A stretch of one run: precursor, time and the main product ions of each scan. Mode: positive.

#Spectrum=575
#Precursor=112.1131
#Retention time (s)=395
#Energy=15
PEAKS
112.1115  999
END

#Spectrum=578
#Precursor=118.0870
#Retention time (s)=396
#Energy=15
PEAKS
101.9906  999
111.2162  127
118.0869  176
END

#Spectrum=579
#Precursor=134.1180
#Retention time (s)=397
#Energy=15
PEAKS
134.1172  999
END

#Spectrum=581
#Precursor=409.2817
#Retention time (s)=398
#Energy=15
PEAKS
118.0644  348
124.1013  836
129.0686  348
133.0546  511
134.1004  557
142.0004  465
173.0068  488
176.8756  395
204.9176  465
211.0619  488
216.1154  348
268.2671  441
276.1913  604
302.1366  650
309.1823  418
317.1525  465
323.2011  813
324.0327  465
327.0848  511
331.1240  674
338.3447  999
351.2754  813
352.2250  488
374.3441  372
378.2138  441
379.2258  650
381.2256  557
383.2841  418
END

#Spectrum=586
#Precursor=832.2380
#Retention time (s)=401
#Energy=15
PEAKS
147.0663  218
149.0483  106
207.0314  126
221.0851  649
222.0841  132
223.0814  92
266.9982  314
281.0503  832
282.0515  184
282.0577  75
295.0992  52
299.0609  75
327.9670  62
341.0167  214
342.0121  70
342.0260  62
343.0063  75
355.0678  999
356.0667  320
356.0768  129
357.0662  175
400.9839  80
401.9785  63
401.9859  51
415.0356  177
429.0856  135
503.1031  69
832.2481  165
END

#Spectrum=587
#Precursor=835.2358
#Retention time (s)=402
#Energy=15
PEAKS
147.0661  509
207.0339  155
209.0255  279
221.0824  395
222.0779  150
223.0807  162
266.9991  405
268.9944  217
270.9902  179
281.0520  597
282.0541  167
283.0492  565
324.9914  135
343.0122  286
355.0727  999
356.0691  817
357.0593  252
357.0681  826
358.0680  410
401.9868  186
431.0897  213
435.4860  145
505.0960  169
563.4961  160
714.0406  141
809.5991  154
811.6795  272
835.2343  386
END

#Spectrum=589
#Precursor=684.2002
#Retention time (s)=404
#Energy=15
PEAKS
147.0648  525
147.0687  145
149.0446  106
176.8769  181
207.0324  259
221.0823  522
266.9972  460
268.0028  185
281.0511  674
283.0497  150
324.9837  306
325.0752  105
341.0124  999
341.0224  788
342.0164  440
343.0136  319
355.0699  746
356.0647  156
357.0654  126
400.9870  237
419.1909  105
424.3070  135
429.0786  229
429.0901  424
430.0870  284
431.0897  206
468.3882  212
578.5459  107
END

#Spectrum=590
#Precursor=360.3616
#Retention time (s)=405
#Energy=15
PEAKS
108.0798  40
119.0858  175
128.0654  61
135.1222  54
140.1417  46
153.0255  65
156.1396  53
171.0490  38
202.1204  40
215.0801  46
227.2767  44
241.1422  46
241.2712  38
242.2805  46
245.1396  55
248.1120  44
264.0280  38
268.2010  38
268.2948  384
268.3006  868
283.8787  53
284.7693  72
293.0155  40
293.2224  49
300.1331  86
322.9555  59
336.2788  51
360.3615  999
END

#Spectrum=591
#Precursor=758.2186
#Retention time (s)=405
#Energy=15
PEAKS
147.0655  295
149.0475  81
207.0329  127
208.0335  55
221.0838  184
222.0861  71
266.9974  117
281.0508  999
282.0452  74
282.0518  293
283.0462  58
326.9646  189
326.9733  52
341.0178  565
342.0192  115
343.0098  51
343.0213  50
355.0703  310
356.0678  71
357.0705  52
415.0344  280
417.0319  76
429.0803  52
430.0791  53
503.1077  62
503.1159  65
505.0983  58
758.2269  74
END

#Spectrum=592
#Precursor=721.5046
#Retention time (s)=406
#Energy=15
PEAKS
130.0512  432
220.0978  446
236.8938  446
265.1377  324
297.2787  364
324.1306  310
366.9127  351
388.1516  486
393.2446  310
405.7021  500
430.8965  391
452.3567  283
461.2073  580
477.3962  283
491.1676  999
543.2114  607
546.9105  405
573.2855  351
579.3757  338
626.1483  351
640.6089  513
648.8495  391
669.3738  310
679.3635  338
696.3228  338
700.8743  446
705.8829  351
721.5078  847
END

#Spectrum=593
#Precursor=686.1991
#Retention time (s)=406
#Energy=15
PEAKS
140.1075  570
144.9306  112
147.0647  246
160.9014  115
207.0330  187
221.0832  284
223.0789  155
227.0343  131
266.9976  524
268.0006  238
268.9926  235
281.0543  504
326.9664  123
341.0180  999
342.0209  363
343.0131  584
343.0211  391
347.1664  142
355.0660  265
356.0732  166
357.0708  244
358.0606  109
402.9796  188
429.0855  243
430.0909  429
431.0884  581
433.0927  112
445.4327  106
END

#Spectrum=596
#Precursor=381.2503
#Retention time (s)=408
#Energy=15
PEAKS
118.0664  132
124.0188  999
125.0984  207
142.0895  144
157.0992  145
160.9016  132
169.0878  182
191.0251  126
207.9754  214
211.1782  226
212.1056  170
236.1471  151
240.0938  119
240.2294  126
265.1210  138
269.1755  119
271.0755  132
283.7362  220
298.1784  145
302.1448  119
323.3217  126
324.3277  132
332.3788  157
336.3690  145
345.2186  126
349.7858  151
363.2692  138
373.8384  126
END

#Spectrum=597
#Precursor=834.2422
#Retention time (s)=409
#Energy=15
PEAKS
147.0667  216
207.0333  431
209.0278  167
221.0835  999
222.0845  163
223.0804  155
233.0259  103
266.9968  380
267.0029  109
268.0000  224
268.9929  137
281.0508  926
282.0554  299
341.0199  425
342.0215  145
343.0144  214
355.0671  936
356.0704  701
356.0839  108
357.0674  659
400.9796  131
401.9909  141
417.0402  112
565.5121  101
632.6290  97
810.6074  90
830.5128  267
834.2414  162
END

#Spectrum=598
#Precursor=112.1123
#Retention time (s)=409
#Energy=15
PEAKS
112.1114  999
END

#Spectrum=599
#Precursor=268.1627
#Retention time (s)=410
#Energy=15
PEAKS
100.0750  999
110.0870  451
112.1114  354
124.0797  258
125.0732  354
132.0423  338
133.0822  548
135.0816  790
139.1218  306
153.0417  366
155.0463  322
167.1550  628
169.1733  580
172.1362  274
173.1361  290
176.1281  387
180.1800  301
180.9436  322
181.0524  270
189.1485  354
194.1157  306
194.8888  370
200.0332  306
202.0831  306
209.0453  596
211.1231  435
223.1213  322
252.2065  419
END

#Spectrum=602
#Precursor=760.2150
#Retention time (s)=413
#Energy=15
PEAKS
147.0655  390
148.0668  127
149.0467  173
207.0334  212
221.0857  219
222.0924  119
223.0796  98
281.0507  999
281.0573  246
282.0450  201
282.0512  460
283.0434  243
283.0506  231
326.9629  169
326.9702  99
327.9607  168
328.9586  91
341.0174  502
342.0178  246
343.0131  226
355.0679  153
357.0634  104
357.0690  213
416.0353  128
431.0859  118
432.0869  134
504.1045  134
760.2204  239
END

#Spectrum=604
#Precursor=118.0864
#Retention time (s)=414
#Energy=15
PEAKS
102.0921  294
118.0870  999
END

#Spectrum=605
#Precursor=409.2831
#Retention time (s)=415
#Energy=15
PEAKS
112.0768  590
112.8993  435
127.0855  500
136.0791  428
150.1049  380
160.1100  642
160.8970  999
175.0161  737
176.1550  476
196.1611  689
197.1395  666
202.0735  618
220.0782  404
240.9082  450
241.1596  880
256.1595  689
268.2664  476
278.0470  523
312.2977  500
330.2075  452
352.2289  404
353.2739  476
363.2869  737
368.2856  404
382.2992  357
384.3589  404
394.2332  380
407.4595  380
END

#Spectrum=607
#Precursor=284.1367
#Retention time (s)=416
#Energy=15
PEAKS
100.0764  999
101.0774  201
101.9840  114
103.9176  201
111.0265  136
111.9666  188
136.1000  245
154.9035  131
161.0420  175
165.0263  219
166.0298  166
170.8232  123
172.0092  118
185.1104  158
189.1243  158
190.1444  481
203.1528  149
207.0148  118
223.8444  228
224.8418  123
243.2240  140
250.9630  175
251.8485  197
251.9675  153
260.2641  153
260.8293  219
261.7903  149
275.0012  158
END

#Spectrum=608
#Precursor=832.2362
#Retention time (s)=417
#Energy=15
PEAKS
148.0656  53
207.0311  135
221.0849  472
222.0839  80
265.0204  106
266.9996  224
267.9948  57
281.0504  886
282.0482  97
282.0552  79
283.0531  75
326.9652  149
341.0122  177
341.0200  221
342.0172  83
355.0694  999
356.0703  268
357.0644  187
400.9846  175
401.9851  61
408.3100  56
415.0335  67
415.0435  52
416.0399  52
418.0293  57
429.0826  69
475.5062  55
503.0926  84
END

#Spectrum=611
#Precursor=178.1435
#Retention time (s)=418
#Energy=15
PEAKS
103.9556  670
110.0812  441
121.1064  557
125.1122  529
130.0617  470
134.0973  793
136.1017  793
139.0392  911
146.0938  999
148.0741  529
151.1267  646
162.0892  470
162.1019  441
164.1009  491
END

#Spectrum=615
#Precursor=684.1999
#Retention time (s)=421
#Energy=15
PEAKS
147.0668  242
149.0451  122
207.0316  475
208.0338  77
221.0834  537
222.0834  76
266.9930  142
267.0020  214
267.9970  159
281.0502  248
283.0508  121
324.9873  177
341.0176  999
342.0141  85
342.0250  192
343.0100  169
343.0213  135
355.0699  474
356.0704  103
357.0707  72
400.9743  114
400.9836  89
429.0778  170
429.0867  425
429.0958  233
430.0887  202
430.0970  129
431.0873  93
END

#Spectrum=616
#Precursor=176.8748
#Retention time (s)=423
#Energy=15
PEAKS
116.0485  723
117.0616  376
120.0787  999
135.0943  339
144.0810  321
151.1250  723
160.0775  399
165.0997  402
165.1359  462
166.1482  964
END

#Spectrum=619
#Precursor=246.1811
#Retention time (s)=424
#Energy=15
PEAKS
100.0764  417
110.0620  47
117.1030  999
118.0848  35
128.0702  43
246.1811  275
END

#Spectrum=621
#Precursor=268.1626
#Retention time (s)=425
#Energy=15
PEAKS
100.0733  353
100.0793  529
101.0785  243
107.0848  243
110.1042  461
113.1159  397
115.0868  563
122.0805  256
123.1012  282
136.0612  397
138.0721  243
140.1423  230
152.1103  282
160.0941  999
172.0308  320
177.0723  267
178.0771  423
180.0635  602
181.1000  273
181.1049  364
184.0370  243
189.1669  243
195.1134  254
211.1222  333
228.1057  243
250.9879  282
253.1907  307
256.1944  295
END

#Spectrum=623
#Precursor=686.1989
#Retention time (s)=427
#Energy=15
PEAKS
147.0673  396
207.0312  281
207.0358  538
221.0836  916
221.0921  169
223.0832  247
266.9996  270
269.0019  217
281.0511  305
324.9906  202
326.9860  205
341.0112  288
341.0211  897
342.0108  284
342.0199  638
343.0120  999
344.0213  181
355.0663  169
356.0734  541
357.0639  236
401.9843  188
404.9796  215
429.0836  205
430.0862  366
431.0879  273
431.0974  161
432.0915  163
686.2001  357
END

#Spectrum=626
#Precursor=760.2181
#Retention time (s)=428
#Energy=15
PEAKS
147.0653  362
207.0319  304
208.0322  94
221.0835  354
222.0858  202
223.0787  85
266.9937  76
281.0513  999
282.0515  643
283.0481  490
284.0504  78
326.9653  100
341.0125  165
341.0216  235
342.0178  292
343.0197  223
355.0717  166
356.0690  97
357.0682  133
416.0294  90
417.0287  120
417.0364  87
430.0858  89
431.0896  83
503.1075  90
504.1099  102
505.1010  108
760.2199  99
END

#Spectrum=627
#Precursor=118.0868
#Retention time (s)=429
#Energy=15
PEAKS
115.5837  806
118.0868  999
END

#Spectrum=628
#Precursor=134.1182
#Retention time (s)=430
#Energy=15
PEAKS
107.2584  574
114.7596  999
134.1181  574
END

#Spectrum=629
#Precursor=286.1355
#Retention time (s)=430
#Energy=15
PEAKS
111.0949  999
112.1116  741
115.0882  580
119.0844  387
122.0847  435
142.0865  725
146.0348  466
146.0839  596
160.1472  403
168.1005  387
172.0770  435
173.1045  612
176.0935  548
179.0027  371
180.9406  387
186.0504  515
190.1418  757
192.0803  838
193.1077  467
207.0750  419
209.0896  483
226.2138  660
243.1727  515
248.9869  773
249.9848  403
250.9606  436
259.0745  532
269.1900  725
END

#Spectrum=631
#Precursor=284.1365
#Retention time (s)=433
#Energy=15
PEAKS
100.0760  999
104.0532  84
108.9032  86
109.0685  74
115.9222  76
128.0746  72
141.1369  78
151.0989  68
152.0544  64
154.0846  94
155.0327  117
158.9734  102
165.0676  64
177.0692  54
190.1459  293
207.0122  102
213.1126  105
219.0818  62
227.2041  105
235.9675  58
240.2369  86
250.9761  63
252.9648  126
258.1317  149
266.0218  72
266.7597  78
267.9948  58
284.1364  88
END

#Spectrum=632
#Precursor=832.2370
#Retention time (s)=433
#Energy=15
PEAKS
147.0660  204
149.0462  55
207.0325  193
221.0843  508
222.0854  92
223.0795  59
266.9997  336
267.9937  36
268.0012  82
281.0506  849
282.0511  139
283.0495  86
295.1030  43
326.9649  121
327.9620  47
341.0164  212
342.0162  64
343.0166  59
355.0693  999
356.0692  436
357.0667  186
400.9831  78
400.9929  43
415.0339  155
429.0864  119
430.0853  38
431.0899  37
832.2391  147
END

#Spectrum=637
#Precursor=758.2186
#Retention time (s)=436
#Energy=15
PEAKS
147.0655  269
148.0683  43
207.0281  91
207.0337  137
221.0844  281
222.0872  42
266.9999  66
281.0503  999
282.0503  272
283.0427  54
283.0508  77
299.0601  45
326.9665  187
341.0172  399
342.0189  106
343.0144  76
355.0695  137
356.0668  55
415.0305  64
415.0389  84
416.0348  61
417.0338  57
429.0836  115
429.0911  76
430.0872  49
503.1031  74
504.1046  68
758.2125  90
END

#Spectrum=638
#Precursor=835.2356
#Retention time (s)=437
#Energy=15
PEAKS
147.0665  322
161.9104  159
207.0311  117
221.0844  449
222.0861  440
266.9984  297
267.9949  264
268.9960  141
281.0439  188
281.0521  637
282.0507  454
283.0478  558
283.0596  131
284.0476  147
341.0175  355
343.0118  149
343.0233  141
355.0681  803
356.0692  999
357.0692  750
358.0638  307
400.9781  183
401.9793  125
417.0392  125
505.1049  140
825.8719  125
835.2242  131
835.2387  144
END

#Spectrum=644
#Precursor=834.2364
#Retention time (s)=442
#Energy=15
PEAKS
147.0654  331
149.0484  72
207.0328  215
221.0845  768
222.0837  255
223.0798  95
266.9984  472
267.9987  173
268.0080  70
268.9945  101
281.0506  732
282.0491  216
283.0470  236
284.0487  149
285.0093  64
326.9675  81
341.0168  266
342.0178  157
343.0176  156
355.0697  999
356.0704  696
357.0671  505
358.0669  132
416.0359  92
417.0280  87
429.0892  75
430.0912  76
834.2405  224
END

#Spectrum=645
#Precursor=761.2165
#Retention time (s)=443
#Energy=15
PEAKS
147.0636  118
207.0325  185
208.0333  196
221.0835  438
222.0809  138
222.0870  130
223.0831  122
266.9991  298
281.0440  289
281.0518  999
282.0439  197
282.0527  510
283.0400  138
283.0486  681
326.9657  189
326.9825  141
328.9627  369
341.0149  302
342.0187  454
343.0121  439
343.0215  166
355.0704  133
356.0694  143
416.0328  260
431.0901  147
505.1077  154
506.0973  129
761.2162  259
END

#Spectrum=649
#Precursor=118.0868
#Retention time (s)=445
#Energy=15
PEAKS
118.0864  999
END

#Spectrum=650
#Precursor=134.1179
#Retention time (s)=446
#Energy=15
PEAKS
119.0363  139
119.0873  212
134.1188  999
END

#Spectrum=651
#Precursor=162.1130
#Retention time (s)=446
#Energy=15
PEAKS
102.0866  355
102.0930  166
103.0378  999
119.1454  311
120.1043  155
124.0242  555
145.0749  255
147.0401  733
148.0741  178
148.1073  166
162.1131  300
END

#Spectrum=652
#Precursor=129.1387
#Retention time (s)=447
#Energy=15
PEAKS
112.1095  999
112.1136  495
112.5759  436
END

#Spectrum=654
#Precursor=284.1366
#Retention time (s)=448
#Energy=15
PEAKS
100.0178  174
100.0755  999
101.0778  132
104.0997  108
112.0780  137
112.1142  184
124.8532  141
126.9800  108
131.1221  137
135.1162  311
151.0807  108
160.0772  108
178.0725  132
183.0761  146
190.1478  207
211.1042  240
212.9947  151
233.1282  288
240.0992  146
240.1186  122
245.1055  137
250.9509  132
250.9734  127
253.0603  174
258.9462  231
261.2104  151
268.0042  122
268.0765  118
END

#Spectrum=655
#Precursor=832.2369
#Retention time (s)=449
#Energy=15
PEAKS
147.0664  173
207.0320  201
221.0840  705
222.0847  98
223.0821  55
265.0183  46
266.9973  272
281.0511  677
282.0514  204
283.0495  111
326.9633  59
326.9691  48
341.0135  134
341.0198  127
342.0186  59
343.0128  50
355.0693  999
356.0709  279
357.0686  152
400.9799  64
400.9873  51
402.9776  41
415.0373  64
416.0316  40
429.0881  111
430.0894  52
431.0778  44
832.2396  144
END

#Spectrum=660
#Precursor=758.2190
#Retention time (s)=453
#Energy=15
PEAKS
147.0664  278
207.0320  265
208.0325  49
221.0843  339
222.0863  70
266.9977  186
281.0503  999
282.0512  264
283.0478  113
324.9825  40
326.9629  177
341.0161  490
342.0185  87
343.0071  37
343.0176  45
355.0678  155
356.0686  50
400.9783  48
415.0360  231
416.0299  76
429.0868  135
430.0894  86
431.0906  37
503.0999  53
503.1099  126
504.1021  76
505.1053  41
758.2134  77
END

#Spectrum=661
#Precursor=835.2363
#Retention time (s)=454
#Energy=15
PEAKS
147.0652  413
207.0333  257
208.0325  155
221.0848  515
222.0864  219
223.0817  288
266.9937  119
267.0016  249
268.9932  382
281.0497  823
282.0495  400
283.0504  542
284.0480  210
326.9637  127
327.9629  105
328.9626  110
341.0172  191
342.0178  156
343.0157  313
355.0685  999
356.0680  585
356.0750  218
357.0671  634
358.0671  225
359.0628  127
416.0349  141
417.0323  147
806.4323  113
END

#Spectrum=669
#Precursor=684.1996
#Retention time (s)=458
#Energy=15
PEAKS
147.0663  294
149.0437  102
207.0332  458
221.0846  704
222.0853  144
266.9971  675
267.0064  186
267.9971  125
281.0490  292
281.0569  98
283.0466  87
324.9815  133
341.0138  696
341.0215  999
342.0112  100
342.0200  436
343.0139  217
343.0207  101
355.0662  372
355.0762  185
356.0643  167
400.9842  203
429.0899  687
430.0849  424
430.0928  128
431.0772  93
431.0879  85
684.2047  110
END

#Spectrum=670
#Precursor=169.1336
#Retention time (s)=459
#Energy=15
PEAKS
111.0542  878
123.0934  999
128.0605  757
167.0876  726
END

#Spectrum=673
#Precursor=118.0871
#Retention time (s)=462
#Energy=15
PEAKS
118.0859  545
118.1237  999
END

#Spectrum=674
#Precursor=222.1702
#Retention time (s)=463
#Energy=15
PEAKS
106.0668  210
116.0588  132
117.0545  109
123.0954  171
132.0758  163
137.0881  202
146.0854  217
148.0702  129
149.0479  171
150.0789  186
157.0613  232
159.0936  116
166.0923  116
172.0623  178
175.0654  194
176.0696  132
178.1208  124
179.1517  151
179.1571  128
189.0890  148
190.0274  202
190.0906  140
192.9955  116
206.1194  148
207.0857  132
207.1469  116
209.1971  171
222.1683  999
END

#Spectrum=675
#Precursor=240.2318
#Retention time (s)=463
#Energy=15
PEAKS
122.0969  685
123.1133  333
127.0952  523
136.1136  381
138.0898  523
149.1146  618
157.0750  333
180.0432  500
184.1104  428
187.1192  547
188.1175  333
196.1710  618
206.1169  571
215.1444  999
240.2320  428
END

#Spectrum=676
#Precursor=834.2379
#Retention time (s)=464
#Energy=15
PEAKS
147.0649  388
149.0444  129
152.0444  161
207.0338  303
221.0796  260
221.0857  552
222.0851  173
222.0895  375
242.9594  126
248.9949  133
250.9647  129
265.2518  139
267.0000  363
268.0018  186
277.1032  136
281.0500  999
282.0480  285
282.0558  245
305.2545  133
341.0262  230
343.0151  180
355.0661  989
356.0692  460
356.0791  137
357.0658  282
469.0042  177
502.1381  133
713.6410  139
END

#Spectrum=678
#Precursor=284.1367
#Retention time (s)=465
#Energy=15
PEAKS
100.0748  616
105.9824  404
114.0942  634
126.0612  999
127.0866  595
141.8528  404
146.0944  404
151.0861  446
152.1078  468
155.0572  701
159.9635  404
177.0334  744
189.1565  404
190.1467  701
202.9692  404
206.0146  935
207.1057  404
211.1202  531
220.2384  722
221.0152  808
230.1556  872
232.1033  574
240.2283  829
246.1708  553
248.9887  468
260.7893  446
264.0550  446
282.1250  765
END

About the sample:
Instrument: Waters SYNAPT G2-S
